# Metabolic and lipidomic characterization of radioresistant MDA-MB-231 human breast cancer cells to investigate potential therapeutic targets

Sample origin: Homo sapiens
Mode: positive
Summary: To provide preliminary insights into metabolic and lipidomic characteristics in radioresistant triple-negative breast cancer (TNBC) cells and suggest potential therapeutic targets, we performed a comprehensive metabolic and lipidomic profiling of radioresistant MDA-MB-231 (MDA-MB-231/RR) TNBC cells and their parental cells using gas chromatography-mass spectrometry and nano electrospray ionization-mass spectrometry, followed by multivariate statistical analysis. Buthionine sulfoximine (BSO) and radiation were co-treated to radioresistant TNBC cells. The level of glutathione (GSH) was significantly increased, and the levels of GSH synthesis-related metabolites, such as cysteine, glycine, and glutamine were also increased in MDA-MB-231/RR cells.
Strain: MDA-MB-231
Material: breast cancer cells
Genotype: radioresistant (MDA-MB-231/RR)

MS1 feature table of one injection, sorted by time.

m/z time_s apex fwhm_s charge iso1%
790.0 75 1.8e4 7 - -
624.1 75 1.7e4 5 - -
768.5 75 1.7e4 2 1 61
623.1 75 1.7e4 8 - -
835.4 75 1.7e4 4 - -
522.4 75 1.6e4 7 - -
824.5 75 1.6e4 2 - -
752.4 75 1.6e4 2 - -
576.8 75 2.7e4 4 - -
594.2 75 2.6e4 4 - -
586.2 76 1.8e4 9 - -
612.6 76 1.8e4 5 - -
641.3 76 1.7e4 10 - -
600.5 76 1.8e4 3 - -
790.6 76 2.2e4 1 - -
706.6 76 2.0e4 4 - -
1009.3 76 2.9e4 4 - -
985.5 76 2.0e4 6 - -
835.1 76 1.8e4 4 - -
896.0 76 1.8e4 6 - -
535.1 76 1.8e4 2 - -
1036.6 76 1.7e4 4 1 67
833.7 76 1.7e4 4 - -
577.1 77 2.0e4 7 - -
533.3 77 1.8e4 4 - -
563.4 77 3.4e4 2 - -
595.8 77 1.9e4 7 - -
578.9 77 2.9e4 5 - -
578.1 77 2.7e4 3 - -
610.2 77 2.2e4 4 - -
611.0 77 2.6e4 7 - -
591.8 77 1.9e4 1 - -
612.3 77 1.8e4 8 - -
835.7 77 1.7e4 4 - -
758.9 77 2.6e4 1 - -
748.4 77 1.8e4 3 - -
775.2 77 1.8e4 3 - -
622.6 77 1.7e4 2 - -
594.9 77 3.0e4 6 - -
733.5 77 2.4e4 7 - -
585.4 77 2.3e4 2 - -
504.6 77 2.0e4 6 1 52
747.5 77 1.7e4 4 1 68
758.5 78 3.2e4 5 - -
820.1 78 2.8e4 7 1 62
609.0 78 2.7e4 4 - -
578.8 78 2.4e4 7 - -
808.5 78 2.3e4 6 - -
627.1 78 2.0e4 3 - -
823.3 78 2.0e4 7 - -
733.1 78 1.9e4 3 1 71
609.4 78 1.9e4 1 - -
627.4 78 1.8e4 1 - -
565.3 78 1.7e4 3 - -
550.2 78 1.7e4 1 - -
824.1 78 1.7e4 2 - -
595.1 78 3.4e4 2 1 49
818.5 78 3.3e4 3 - -
1009.3 78 3.1e4 4 - -
762.3 78 2.3e4 7 - -
625.3 78 2.3e4 3 - -
775.2 78 2.0e4 10 1 66
815.1 78 1.8e4 5 - -
775.3 78 1.8e4 4 1 73
821.5 78 1.7e4 6 - -
720.4 78 3.2e4 5 - -
816.7 78 2.5e4 7 - -
508.6 78 2.4e4 3 1 49
562.7 78 2.0e4 1 - -
564.1 78 1.9e4 3 - -
806.4 78 1.8e4 2 - -
694.0 78 1.8e4 0 - -
611.1 78 2.7e4 7 - -
508.9 78 2.1e4 1 - -
822.6 78 1.8e4 3 - -
523.1 78 1.8e4 13 - -
793.3 78 1.7e4 2 - -
611.7 78 1.7e4 5 - -
762.1 78 2.9e4 3 - -
762.6 78 2.3e4 5 - -
732.0 78 1.8e4 1 - -
720.4 78 3.3e4 3 - -
1008.4 79 1.7e4 8 - -
531.8 79 2.2e4 5 - -
461.9 79 2.0e4 7 - -
610.7 79 2.5e4 7 - -
576.0 79 1.9e4 4 - -
641.4 79 1.7e4 8 - -
1010.3 79 3.0e4 2 - -
746.5 79 2.0e4 3 1 54
577.9 79 1.8e4 4 - -
608.3 80 1.7e4 3 - -
508.6 80 2.7e4 12 - -
508.9 80 2.1e4 2 - -
563.4 80 2.0e4 2 - -
782.6 80 2.0e4 8 - -
759.5 80 1.9e4 7 - -
775.4 80 1.6e4 1 - -
758.6 80 3.2e4 10 1 67
584.8 80 2.2e4 3 - -
610.1 80 2.1e4 1 - -
808.7 80 1.9e4 9 - -
610.2 80 1.8e4 7 - -
800.1 81 2.6e4 5 - -
576.4 81 2.1e4 4 - -
786.0 81 3.6e4 2 - -
805.3 81 1.9e4 1 1 74
1009.3 81 2.7e4 6 - -
1013.6 81 3.2e4 1 - -
594.9 81 3.0e4 7 - -
532.2 81 2.4e4 5 - -
734.4 81 1.8e4 6 - -
594.5 82 2.4e4 5 - -
1010.1 82 2.4e4 3 - -
612.0 82 2.2e4 5 - -
759.4 82 2.2e4 11 - -
761.1 82 2.7e4 2 - -
594.2 82 2.0e4 5 - -
801.4 82 2.5e4 1 - -
1014.3 82 2.1e4 2 - -
609.5 82 1.7e4 7 - -
758.4 82 2.7e4 4 - -
734.5 82 1.7e4 3 - -
799.9 82 1.7e4 2 - -
789.2 82 2.2e4 3 - -
609.0 82 2.1e4 3 - -
1013.2 83 3.5e4 4 1 34
786.1 83 3.5e4 3 - -
1013.6 83 3.1e4 4 1 38
789.7 83 2.1e4 2 - -
732.5 83 3.2e4 4 - -
578.7 83 2.3e4 3 - -
762.5 83 2.0e4 2 - -
508.8 83 2.1e4 2 - -
461.9 83 2.0e4 7 - -
746.5 83 1.7e4 4 - -
504.6 83 1.7e4 8 - -
784.5 83 2.0e4 8 - -
759.9 83 2.0e4 3 - -
985.3 83 1.7e4 2 1 58
800.7 84 2.7e4 1 - -
720.3 84 2.3e4 7 - -
563.2 84 2.8e4 2 - -
1010.5 84 2.6e4 1 - -
594.4 84 1.9e4 1 - -
746.5 84 1.9e4 4 - -
734.5 84 1.7e4 3 - -
532.1 85 2.7e4 3 - -
820.6 85 2.3e4 1 1 31
820.0 85 2.3e4 3 - -
1014.4 85 2.3e4 1 - -
593.3 85 1.9e4 3 - -
576.6 85 1.7e4 9 - -
578.5 85 2.2e4 9 - -
462.1 85 1.8e4 3 - -
585.3 85 2.1e4 2 - -
804.3 85 2.9e4 4 - -
732.6 86 3.4e4 2 1 50
786.0 86 3.2e4 1 - -
1010.3 86 3.0e4 4 - -
762.5 86 1.9e4 4 - -
759.7 86 1.8e4 4 - -
782.6 86 1.7e4 4 - -
592.7 86 1.6e4 9 - -
1013.2 86 3.5e4 6 - -
593.0 86 1.6e4 5 - -
720.5 87 2.4e4 2 - -
611.1 87 2.0e4 6 - -
734.5 87 1.8e4 6 - -
504.7 87 1.8e4 5 1 46
800.5 87 3.3e4 2 - -
746.5 87 1.9e4 6 - -
1010.4 87 3.4e4 2 - -
594.9 87 2.3e4 8 - -
579.2 87 2.0e4 1 1 45
810.3 87 1.6e4 2 - -
785.9 87 2.4e4 6 - -
610.2 87 1.9e4 8 - -
782.5 87 2.3e4 3 1 63
720.6 87 1.8e4 1 1 70
804.2 88 3.4e4 4 - -
595.2 88 1.8e4 2 - -
762.4 88 1.8e4 9 - -
818.5 88 2.6e4 4 - -
579.0 88 2.3e4 3 - -
816.7 88 1.7e4 4 - -
808.6 88 1.7e4 9 - -
563.1 88 2.7e4 9 - -
817.4 88 1.7e4 3 - -
532.2 88 2.9e4 5 1 33
585.3 88 2.6e4 2 - -
594.3 88 2.3e4 4 - -
758.1 88 2.0e4 2 - -
508.8 88 2.1e4 5 - -
785.1 88 2.0e4 4 - -
592.8 88 1.8e4 5 - -
733.5 88 1.8e4 7 - -
804.4 88 2.7e4 2 1 56
762.2 88 1.7e4 2 - -
819.3 89 2.8e4 2 - -
